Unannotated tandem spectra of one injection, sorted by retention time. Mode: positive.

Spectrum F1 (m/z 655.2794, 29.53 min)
m/z 638.2861 (100%)  637.5052 (15%)  599.3943 (6%)  610.5845 (4%)  312.3540 (3%)  595.3222 (3%)

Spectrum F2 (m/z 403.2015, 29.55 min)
m/z 347.1720 (100%)  385.3708 (22%)  384.4476 (8%)  329.2555 (4%)  291.1960 (4%)

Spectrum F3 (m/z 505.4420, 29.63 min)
m/z 393.2910 (100%)  505.4393 (28%)  281.1669 (26%)  487.3994 (9%)  488.3134 (6%)  351.3213 (5%)  497.0050 (4%)  394.1000 (3%)

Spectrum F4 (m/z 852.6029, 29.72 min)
m/z 227.2000 (100%)  199.1689 (96%)  255.2314 (17%)  171.1376 (15%)

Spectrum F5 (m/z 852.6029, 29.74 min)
m/z 227.1850 (100%)  199.1579 (58%)  835.7894 (25%)  255.2148 (20%)  835.1874 (20%)  487.4094 (4%)  459.3125 (4%)

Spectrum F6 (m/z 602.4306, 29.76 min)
m/z 584.3337 (100%)  515.3372 (92%)  585.3905 (67%)  567.4796 (28%)  544.5292 (21%)  546.3506 (20%)  593.1403 (19%)  500.4453 (16%)  490.5383 (14%)  557.4025 (14%)  539.6458 (13%)  497.5013 (13%)  517.3514 (13%)  543.4100 (12%)

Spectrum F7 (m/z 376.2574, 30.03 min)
m/z 321.1096 (100%)  358.2959 (81%)  359.2873 (64%)  250.1901 (26%)  293.1463 (24%)  320.2720 (20%)  341.2439 (18%)  302.1214 (13%)  157.0744 (10%)  236.0600 (9%)  319.2756 (8%)  123.1419 (8%)  294.2264 (7%)  222.2274 (7%)

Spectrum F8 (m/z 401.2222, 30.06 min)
m/z 401.2225 (100%)  345.1604 (24%)  311.2935 (3%)  383.3285 (2%)  289.0975 (1%)  312.2973 (1%)  365.3194 (1%)

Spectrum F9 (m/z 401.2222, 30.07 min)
m/z 345.1624 (100%)  383.3579 (35%)  365.3339 (12%)  311.3791 (12%)  346.2303 (8%)  382.4225 (8%)  355.3677 (5%)  312.3502 (4%)  275.0321 (4%)  289.1429 (4%)  384.2642 (4%)

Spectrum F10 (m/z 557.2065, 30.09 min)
m/z 540.1854 (100%)  539.5690 (45%)  339.8820 (16%)  183.1441 (13%)  501.2924 (13%)  538.5646 (12%)  499.5214 (6%)  549.1415 (4%)  521.4544 (4%)  483.3741 (4%)  500.4716 (3%)  497.3940 (3%)  494.4129 (3%)

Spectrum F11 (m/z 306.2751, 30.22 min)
m/z 288.2717 (100%)  289.1955 (66%)  250.1285 (40%)  180.1898 (35%)  251.1554 (27%)  124.1415 (13%)  109.1439 (11%)  151.1765 (11%)  221.2724 (11%)  165.1964 (10%)  249.2469 (9%)  208.2274 (8%)  236.1499 (8%)  264.3124 (7%)

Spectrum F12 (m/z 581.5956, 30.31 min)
m/z 298.3114 (100%)  227.2065 (52%)  525.3311 (13%)  284.3091 (11%)  563.4722 (8%)  228.2248 (7%)  564.4974 (5%)  573.1105 (4%)  255.2172 (4%)  526.2682 (4%)

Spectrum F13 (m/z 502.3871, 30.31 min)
m/z 457.2848 (100%)  401.2225 (78%)  195.1375 (8%)  221.1504 (5%)  502.3855 (4%)  251.1631 (3%)

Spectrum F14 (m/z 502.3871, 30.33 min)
m/z 457.2986 (100%)  485.3641 (16%)  484.5085 (4%)  390.3762 (4%)

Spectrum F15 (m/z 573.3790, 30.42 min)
m/z 555.3650 (100%)  287.2888 (20%)  461.3907 (13%)  286.3460 (12%)  515.4429 (7%)  517.3758 (6%)  556.3906 (6%)  564.6562 (5%)  485.4737 (3%)  531.5537 (3%)  513.4828 (3%)

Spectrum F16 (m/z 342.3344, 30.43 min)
m/z 324.3535 (100%)  314.3770 (45%)  300.3748 (26%)  325.3679 (8%)  286.3322 (8%)  268.2650 (5%)  296.3510 (3%)

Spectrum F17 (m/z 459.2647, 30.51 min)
m/z 403.1986 (100%)  347.1394 (63%)  403.2392 (32%)  402.2262 (16%)  291.0772 (13%)  459.2599 (12%)

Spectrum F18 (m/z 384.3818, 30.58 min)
m/z 366.3974 (100%)  367.3315 (19%)  300.3152 (15%)  324.3272 (9%)  217.1199 (8%)  338.3453 (7%)  323.3441 (6%)  339.4053 (4%)  328.3472 (4%)

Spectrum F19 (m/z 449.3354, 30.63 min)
m/z 431.3867 (100%)  393.2332 (13%)  391.3347 (10%)  413.4301 (9%)  389.3195 (8%)  165.1056 (7%)  403.3312 (5%)  375.3755 (5%)  432.4742 (5%)  327.3289 (4%)  137.1512 (4%)

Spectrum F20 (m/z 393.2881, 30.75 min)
m/z 375.3517 (100%)  281.1813 (77%)  376.2632 (71%)  149.0087 (59%)  150.0952 (50%)  280.1866 (49%)  335.3274 (37%)  151.0517 (37%)  113.1261 (25%)  114.0993 (20%)  109.0799 (14%)  279.1722 (14%)  71.0779 (13%)  263.1848 (13%)

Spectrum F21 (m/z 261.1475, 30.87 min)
m/z 135.0340 (100%)  243.2710 (91%)  177.1568 (55%)  149.1500 (34%)  163.1952 (33%)  205.0899 (29%)  191.1326 (26%)  244.1907 (19%)  187.2003 (16%)  219.0765 (15%)  215.1801 (14%)  137.1816 (13%)  217.1704 (12%)  95.1290 (11%)

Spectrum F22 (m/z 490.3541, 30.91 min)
m/z 378.1897 (100%)  377.1865 (43%)  322.1275 (23%)  434.2512 (19%)  321.1239 (18%)  234.1561 (12%)  233.1532 (8%)  252.1661 (7%)  251.1647 (6%)  205.1585 (5%)  253.1695 (4%)  206.1619 (4%)  309.2786 (4%)  209.1511 (3%)

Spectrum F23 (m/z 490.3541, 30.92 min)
m/z 473.2325 (100%)  434.2700 (51%)  433.3643 (12%)  378.2508 (4%)

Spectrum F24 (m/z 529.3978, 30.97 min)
m/z 417.2179 (100%)  473.2802 (91%)  267.1140 (19%)  361.1555 (9%)  211.0514 (8%)

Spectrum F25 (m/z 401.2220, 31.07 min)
m/z 401.2227 (100%)  345.1606 (24%)  383.3298 (7%)  365.3192 (3%)  175.1110 (1%)  311.2946 (1%)  95.0851 (1%)  289.0979 (1%)  109.1009 (1%)

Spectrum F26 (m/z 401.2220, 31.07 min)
m/z 345.1747 (100%)  383.3553 (88%)  365.3533 (43%)  346.1675 (10%)  355.3880 (7%)  175.1409 (6%)  384.3451 (6%)  311.3805 (5%)  247.1589 (5%)  275.3138 (4%)  301.3330 (4%)  289.2892 (4%)  233.1602 (4%)  239.2400 (4%)

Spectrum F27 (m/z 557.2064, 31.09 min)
m/z 540.1956 (100%)  539.5510 (40%)  501.3666 (14%)  340.0711 (12%)  183.1666 (12%)  538.4100 (8%)  548.7899 (5%)  499.4855 (5%)  500.2979 (5%)  497.3835 (4%)  521.4205 (4%)

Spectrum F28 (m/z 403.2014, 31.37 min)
m/z 347.1521 (100%)  385.3375 (28%)  384.3460 (11%)  329.2118 (8%)  348.2757 (6%)  366.3705 (5%)  291.2281 (4%)

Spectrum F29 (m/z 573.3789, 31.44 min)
m/z 555.4207 (100%)  286.2754 (19%)  287.2592 (18%)  461.3467 (14%)  556.3546 (11%)  515.3382 (9%)  517.3685 (7%)  554.5323 (5%)  513.4692 (5%)  529.4929 (4%)  499.4503 (3%)

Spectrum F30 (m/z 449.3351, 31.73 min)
m/z 431.4401 (100%)  391.4020 (14%)  393.2683 (12%)  389.4001 (10%)  413.5073 (10%)  403.3685 (7%)  432.3920 (5%)  421.4607 (5%)  151.1510 (5%)  392.4688 (5%)  375.4190 (4%)  193.1410 (4%)  137.1804 (4%)  165.2158 (3%)

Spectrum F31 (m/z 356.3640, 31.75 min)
m/z 338.3607 (100%)  295.3569 (15%)  339.3465 (13%)  300.2908 (8%)  314.3391 (7%)  328.4002 (6%)  296.3361 (5%)  324.3542 (4%)

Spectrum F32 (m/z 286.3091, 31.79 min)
m/z 268.2881 (100%)  269.1492 (21%)

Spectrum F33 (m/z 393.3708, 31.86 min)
m/z 375.3838 (100%)  335.3800 (83%)  376.3133 (82%)  281.2463 (54%)  151.1175 (15%)  149.0531 (13%)  357.4018 (12%)  123.1078 (12%)  337.3133 (12%)  150.0008 (10%)  137.1778 (9%)  165.1718 (8%)  280.2224 (8%)  169.1809 (6%)

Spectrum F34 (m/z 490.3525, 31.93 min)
m/z 473.3498 (100%)  434.2491 (41%)  472.5496 (15%)  433.2729 (8%)  455.2534 (5%)  378.1690 (4%)  329.1869 (4%)

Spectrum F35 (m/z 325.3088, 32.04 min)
m/z 325.3056 (100%)  307.2986 (28%)  97.1006 (9%)  109.1009 (8%)  289.2887 (8%)  95.0851 (8%)  123.1165 (7%)  135.0803 (6%)  111.1162 (5%)  149.1321 (4%)  135.1164 (4%)  137.1326 (4%)  163.1475 (4%)  121.1011 (3%)

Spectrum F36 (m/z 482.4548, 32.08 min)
m/z 465.4023 (100%)  464.4512 (75%)  427.3174 (40%)  447.4249 (23%)  437.4942 (19%)  419.4381 (10%)  446.4573 (9%)  426.6505 (9%)  422.4342 (9%)  424.4343 (8%)  255.2556 (7%)  409.4978 (6%)  339.1371 (6%)  466.2010 (6%)

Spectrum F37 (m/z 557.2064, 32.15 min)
m/z 540.0274 (100%)  183.1130 (11%)  339.9339 (10%)  538.6762 (9%)  501.3017 (9%)  500.4862 (4%)  521.4778 (3%)

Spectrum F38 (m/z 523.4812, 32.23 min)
m/z 505.4381 (100%)  506.4681 (22%)  465.4420 (19%)  487.5047 (18%)  463.3169 (13%)  435.3782 (13%)  467.3373 (9%)  477.5008 (6%)  449.3407 (6%)  405.3766 (4%)  460.4055 (4%)  478.5358 (4%)  337.3010 (4%)  379.2051 (4%)

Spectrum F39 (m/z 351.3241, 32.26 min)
m/z 137.1322 (100%)  351.3218 (91%)  109.1008 (88%)  123.1165 (84%)  183.1375 (76%)  95.0850 (62%)  333.3142 (61%)  151.1476 (44%)  97.1007 (38%)  113.0592 (38%)  111.1164 (33%)  179.1792 (32%)  165.1633 (30%)  141.0907 (30%)

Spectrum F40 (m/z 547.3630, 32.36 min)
m/z 530.4442 (100%)  529.5033 (37%)  491.1657 (15%)  489.5665 (8%)  528.8564 (7%)  475.4270 (6%)  511.4217 (4%)  419.3509 (4%)  487.5327 (3%)  473.2100 (3%)

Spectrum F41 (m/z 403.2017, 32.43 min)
m/z 347.1370 (100%)  385.3438 (15%)  348.0987 (5%)  291.1021 (5%)  329.1955 (3%)

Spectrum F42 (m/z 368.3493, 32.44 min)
m/z 350.4108 (100%)  340.4000 (40%)  298.3619 (15%)  337.3753 (11%)  310.3634 (9%)  309.3769 (5%)

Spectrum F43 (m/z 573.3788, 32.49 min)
m/z 555.3912 (100%)  515.4793 (20%)  517.2139 (16%)  554.7634 (12%)  556.3624 (11%)  287.2743 (10%)  286.2906 (8%)  271.2629 (7%)  513.2940 (6%)  461.4102 (6%)  497.3980 (4%)  527.4846 (4%)  531.5053 (3%)  537.4791 (3%)

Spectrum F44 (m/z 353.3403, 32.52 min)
m/z 335.3401 (100%)  317.3094 (54%)  191.2002 (33%)  149.1390 (23%)  109.0610 (17%)  123.1322 (16%)  125.0884 (14%)  177.1918 (11%)  151.1396 (10%)  95.1217 (9%)  167.1748 (8%)  233.2527 (8%)  137.0639 (8%)  297.2092 (7%)

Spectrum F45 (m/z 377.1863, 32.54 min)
m/z 321.1525 (100%)  359.3554 (34%)  265.2077 (5%)  293.2709 (5%)  123.1032 (5%)  341.3803 (4%)  322.1049 (3%)

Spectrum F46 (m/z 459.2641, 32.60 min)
m/z 403.2223 (100%)

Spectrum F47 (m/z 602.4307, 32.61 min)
m/z 515.2884 (100%)  585.3874 (47%)  584.4658 (41%)  557.4111 (14%)  593.5369 (13%)  545.7018 (11%)  583.5869 (10%)  539.4194 (9%)  543.4565 (9%)  544.4353 (7%)  529.4478 (7%)  567.3971 (7%)  546.5586 (7%)  489.5746 (4%)

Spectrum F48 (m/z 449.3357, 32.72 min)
m/z 431.4205 (100%)  391.4433 (16%)  393.2978 (9%)  413.4463 (9%)  389.3762 (9%)  123.1455 (9%)  432.4554 (6%)  403.3947 (5%)  151.1785 (4%)  375.4401 (4%)  165.1469 (4%)

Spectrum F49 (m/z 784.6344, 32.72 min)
m/z 270.3148 (100%)  459.2646 (33%)  403.2021 (32%)  515.3264 (12%)  347.1395 (3%)

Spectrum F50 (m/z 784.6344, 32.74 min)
m/z 515.3372 (100%)  270.3242 (32%)  459.2833 (11%)

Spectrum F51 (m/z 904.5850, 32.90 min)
m/z 874.4746 (100%)  255.2066 (64%)  887.6015 (54%)  283.2369 (39%)  227.2690 (36%)  875.2610 (20%)  896.4868 (15%)  888.2692 (15%)  886.5302 (12%)  817.6217 (10%)  286.9457 (8%)  852.5179 (8%)  830.5783 (8%)  869.6496 (8%)

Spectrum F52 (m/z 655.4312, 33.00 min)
m/z 638.3810 (100%)  637.7285 (29%)  599.3929 (9%)  597.6462 (9%)  595.6063 (4%)  385.1987 (4%)  567.5248 (3%)  543.4969 (3%)

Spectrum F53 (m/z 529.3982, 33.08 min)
m/z 417.2177 (100%)  473.2800 (57%)  361.1553 (15%)

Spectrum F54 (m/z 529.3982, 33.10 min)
m/z 473.2980 (100%)  511.4030 (11%)  512.5076 (8%)  417.2758 (6%)  473.9301 (3%)

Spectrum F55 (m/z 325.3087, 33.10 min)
m/z 325.3067 (100%)  307.2987 (22%)  289.2878 (6%)  95.0850 (6%)  109.1008 (5%)  97.1007 (4%)  111.1165 (4%)  123.1165 (4%)  135.1166 (4%)  149.1321 (3%)  121.1009 (3%)  137.1320 (2%)  282.3146 (2%)  135.0805 (2%)

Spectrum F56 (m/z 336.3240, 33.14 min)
m/z 336.3282 (100%)  319.2984 (26%)  95.0849 (18%)  109.1007 (16%)  301.2874 (15%)  97.1005 (14%)  123.1165 (13%)  135.1167 (8%)  147.1163 (7%)  121.1008 (7%)  149.1321 (7%)  111.1162 (7%)  137.1320 (6%)  98.0595 (6%)

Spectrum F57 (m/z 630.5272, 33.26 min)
m/z 518.4484 (100%)  519.4202 (22%)  476.3929 (12%)  475.3958 (7%)  613.4586 (4%)

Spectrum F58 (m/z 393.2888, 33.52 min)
m/z 375.3359 (100%)  376.2547 (81%)  335.3485 (72%)  281.1751 (52%)  149.0230 (45%)  151.0196 (36%)  150.0002 (35%)  280.1599 (33%)  113.0398 (21%)  351.3632 (15%)  109.0913 (14%)  337.1937 (14%)  357.3695 (12%)  167.0934 (10%)

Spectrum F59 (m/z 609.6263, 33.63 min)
m/z 312.3640 (100%)  553.3610 (19%)  355.1259 (15%)  591.5234 (12%)  598.2036 (11%)  592.5441 (10%)  298.2867 (8%)  554.3312 (6%)  551.4045 (5%)  497.3255 (3%)

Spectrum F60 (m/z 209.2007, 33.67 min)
m/z 191.0667 (100%)  149.0484 (78%)  167.0140 (52%)  182.1466 (8%)  153.1935 (6%)  151.0890 (4%)  139.1649 (4%)

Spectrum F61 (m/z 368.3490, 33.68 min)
m/z 350.3606 (100%)  340.3521 (47%)  298.3318 (27%)  310.3652 (14%)  351.3626 (7%)  332.3597 (5%)  256.3213 (4%)

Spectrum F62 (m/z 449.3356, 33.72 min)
m/z 431.4417 (100%)  413.4827 (10%)  391.4799 (7%)  393.3625 (7%)  432.4571 (5%)  375.3627 (5%)  137.0387 (4%)  421.3365 (4%)  323.2970 (4%)  305.2850 (3%)  385.3762 (3%)  403.4068 (3%)  221.2657 (3%)  376.2040 (3%)

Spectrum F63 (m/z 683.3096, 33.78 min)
m/z 227.1999 (100%)  255.2310 (99%)  199.1686 (17%)  228.2025 (16%)  200.1716 (8%)  623.5234 (7%)  133.0857 (7%)  309.2785 (6%)  283.2619 (5%)  256.2353 (5%)  291.2710 (4%)  155.0697 (4%)  571.4673 (4%)  95.0856 (4%)

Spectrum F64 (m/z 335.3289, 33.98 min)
m/z 335.3321 (100%)  317.2976 (90%)  191.2393 (27%)  123.0626 (17%)  111.1257 (14%)  109.1050 (12%)  177.2197 (10%)  125.1440 (10%)  149.1723 (10%)  85.0848 (9%)  163.1728 (9%)  277.1742 (7%)  139.1070 (7%)  205.2022 (6%)

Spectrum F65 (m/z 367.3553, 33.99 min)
m/z 367.3530 (100%)  123.1165 (29%)  109.1006 (25%)  349.3456 (18%)  97.1006 (18%)  111.1165 (18%)  137.1320 (18%)  95.0849 (17%)  309.3140 (13%)  149.1320 (13%)  163.1478 (11%)  339.2307 (11%)  311.1634 (11%)  151.1476 (11%)

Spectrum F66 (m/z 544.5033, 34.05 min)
m/z 544.5049 (100%)  432.4134 (83%)  405.3686 (41%)  433.3978 (12%)  488.3333 (11%)  431.4316 (9%)  489.3010 (8%)  526.4286 (7%)  527.3994 (6%)  140.1166 (5%)  406.4425 (5%)  293.2912 (3%)

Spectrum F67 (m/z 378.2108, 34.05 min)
m/z 360.3300 (100%)  123.1168 (99%)  109.1005 (87%)  378.2093 (67%)  95.0847 (66%)  137.1329 (65%)  97.0638 (52%)  305.7147 (52%)  320.3248 (49%)  154.8120 (48%)  107.8923 (46%)  225.1672 (44%)

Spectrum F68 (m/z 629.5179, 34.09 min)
m/z 629.5206 (100%)  517.3956 (42%)  431.3353 (23%)  543.4596 (9%)  475.3979 (8%)  461.3334 (3%)  487.3978 (3%)  614.4966 (2%)  363.2730 (2%)

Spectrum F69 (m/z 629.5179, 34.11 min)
m/z 517.4274 (100%)  431.3852 (19%)  543.5016 (14%)  518.4315 (9%)  487.4568 (7%)  461.3615 (5%)  475.4217 (4%)  364.3022 (3%)

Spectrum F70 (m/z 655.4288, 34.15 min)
m/z 638.3107 (100%)  637.4717 (65%)  543.5253 (52%)  599.3811 (33%)  597.4811 (18%)  529.4540 (15%)  595.2475 (12%)  227.2228 (11%)  516.4100 (10%)  328.3564 (10%)  610.5887 (10%)  581.3498 (8%)  534.4765 (7%)  596.0320 (7%)

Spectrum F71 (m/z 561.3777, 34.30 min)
m/z 543.4522 (100%)  475.3142 (44%)  544.4647 (13%)  503.4949 (11%)  516.4224 (7%)  501.5413 (6%)  542.2060 (6%)  525.4451 (5%)  515.6584 (5%)  505.4213 (5%)  504.7203 (4%)

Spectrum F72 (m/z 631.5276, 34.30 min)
m/z 631.5289 (100%)  518.4000 (23%)  519.4030 (15%)  432.3385 (8%)  476.4028 (8%)  433.3414 (4%)  431.3350 (3%)  544.4639 (3%)  475.3982 (3%)  477.4056 (3%)  517.3961 (3%)  545.4665 (2%)  363.2721 (1%)  615.5023 (1%)

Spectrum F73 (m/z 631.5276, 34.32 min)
m/z 518.4267 (100%)  519.3351 (71%)  517.6007 (22%)  432.3466 (14%)  544.4811 (11%)  476.3890 (9%)  545.4504 (7%)  431.3633 (6%)  433.3315 (6%)  488.3870 (6%)  475.4295 (4%)  477.4124 (4%)  489.3989 (4%)  462.3499 (3%)

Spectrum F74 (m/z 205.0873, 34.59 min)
m/z 205.0860 (100%)  135.1164 (78%)  135.0806 (58%)  149.1320 (58%)  163.1114 (46%)  177.0896 (44%)  121.1005 (41%)  163.1500 (36%)

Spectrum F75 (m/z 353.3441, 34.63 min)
m/z 335.3078 (100%)  317.3415 (43%)  191.1687 (28%)  149.0929 (20%)  125.0844 (12%)  111.0598 (12%)  109.1094 (11%)  167.1800 (10%)  97.1147 (8%)  233.2461 (7%)  137.1054 (7%)  95.1018 (7%)  277.3145 (7%)  163.1802 (6%)

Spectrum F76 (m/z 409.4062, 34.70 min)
m/z 391.3762 (100%)  373.4007 (18%)  123.0873 (15%)  353.3137 (15%)  151.1269 (14%)  392.3901 (9%)  193.1342 (9%)  109.0927 (9%)  111.0923 (9%)  165.1797 (7%)  137.1401 (6%)  349.3209 (6%)  207.1789 (5%)  179.1993 (5%)

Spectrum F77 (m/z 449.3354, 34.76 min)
m/z 431.3576 (100%)  413.3937 (10%)  123.0744 (8%)  389.3728 (7%)  151.1046 (7%)  391.4100 (6%)  393.3911 (6%)  109.0975 (6%)  165.1661 (5%)  403.4261 (4%)  137.0996 (4%)  333.3803 (4%)  375.3277 (3%)  193.1932 (3%)

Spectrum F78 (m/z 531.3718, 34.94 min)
m/z 513.3873 (100%)  475.2767 (87%)  486.3345 (17%)  473.3806 (11%)  457.3384 (11%)  474.4672 (11%)  514.3911 (7%)  419.3086 (7%)  512.6224 (7%)  485.3627 (5%)  489.4654 (4%)  471.4383 (4%)  495.5315 (4%)  459.4005 (4%)

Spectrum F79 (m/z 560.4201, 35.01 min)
m/z 473.3271 (100%)  543.4461 (90%)  542.5336 (87%)  515.4614 (51%)  504.3729 (30%)  514.4662 (27%)  476.3913 (20%)  541.5708 (19%)  417.2943 (15%)  502.5389 (14%)  503.4001 (13%)  448.4244 (10%)  441.4869 (10%)  311.3767 (10%)

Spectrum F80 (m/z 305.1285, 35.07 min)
m/z 249.0381 (100%)  287.2063 (4%)

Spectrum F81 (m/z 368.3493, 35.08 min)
m/z 368.3537 (100%)  350.3405 (84%)  298.3093 (19%)  340.3564 (10%)  282.3146 (7%)  310.3094 (7%)  112.0751 (6%)  326.3408 (4%)  323.3309 (3%)  294.2773 (3%)

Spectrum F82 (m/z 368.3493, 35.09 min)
m/z 350.3531 (100%)  340.3906 (13%)  298.3087 (6%)  310.2957 (4%)  332.3548 (3%)  324.3153 (3%)

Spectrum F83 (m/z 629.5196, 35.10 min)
m/z 629.5211 (100%)  517.3958 (42%)  431.3354 (23%)  543.4601 (9%)  475.3984 (7%)  461.3338 (3%)  487.3977 (3%)  363.2729 (2%)  614.4977 (2%)

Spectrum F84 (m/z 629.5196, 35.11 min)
m/z 517.4070 (100%)  431.3396 (18%)  543.4677 (14%)  487.4141 (7%)  461.3349 (5%)  364.2801 (3%)

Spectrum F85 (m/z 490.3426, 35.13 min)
m/z 473.3887 (100%)  472.3549 (31%)  455.3054 (13%)  378.2069 (8%)  329.1179 (7%)  434.3555 (5%)  432.4362 (3%)

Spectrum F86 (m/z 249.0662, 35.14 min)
m/z 231.1946 (100%)  179.1813 (25%)  109.1341 (23%)  193.2098 (18%)  189.1798 (17%)  203.1395 (12%)  221.2019 (11%)  191.2383 (10%)  136.9988 (10%)  207.1332 (8%)  149.1228 (7%)  232.1885 (7%)  177.2122 (6%)  111.1499 (6%)

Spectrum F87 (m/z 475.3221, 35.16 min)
m/z 419.2722 (100%)  418.3687 (54%)  363.2605 (11%)  417.3312 (7%)  362.2421 (6%)

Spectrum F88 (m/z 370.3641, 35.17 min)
m/z 352.3893 (100%)  335.3565 (11%)  334.3607 (8%)  353.3114 (8%)  314.2295 (7%)  323.3394 (4%)

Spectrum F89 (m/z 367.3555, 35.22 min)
m/z 367.3534 (100%)  109.1007 (20%)  123.1164 (18%)  95.0849 (13%)  97.1006 (12%)  111.1163 (12%)  149.1320 (10%)  137.1321 (10%)  151.1477 (9%)  349.3452 (9%)  309.3143 (8%)  163.1476 (6%)  125.1320 (6%)  125.0958 (6%)

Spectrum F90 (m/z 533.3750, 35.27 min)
m/z 515.4836 (100%)  474.3795 (31%)  475.4813 (24%)  473.4064 (15%)  497.4520 (10%)  516.4281 (10%)  487.5443 (8%)  488.4739 (8%)  421.4437 (6%)  476.9459 (6%)  459.3502 (5%)  433.5059 (5%)  491.3443 (5%)  477.5542 (4%)

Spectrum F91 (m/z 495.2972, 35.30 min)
m/z 477.5043 (100%)  439.2419 (25%)  478.5017 (15%)  435.4228 (7%)  476.5119 (6%)  421.4291 (4%)  453.2882 (4%)  437.4619 (4%)  449.4437 (3%)

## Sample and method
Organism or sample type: Homo sapiens
Instrument: LTQ Orbitrap Velos
Preparation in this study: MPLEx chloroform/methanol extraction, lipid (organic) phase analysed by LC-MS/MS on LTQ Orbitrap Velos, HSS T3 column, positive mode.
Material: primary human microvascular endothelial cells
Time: 36 h
Extract: MPLEx chloroform phase (lipids)
Method: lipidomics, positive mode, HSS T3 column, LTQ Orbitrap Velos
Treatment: mock infection
Project: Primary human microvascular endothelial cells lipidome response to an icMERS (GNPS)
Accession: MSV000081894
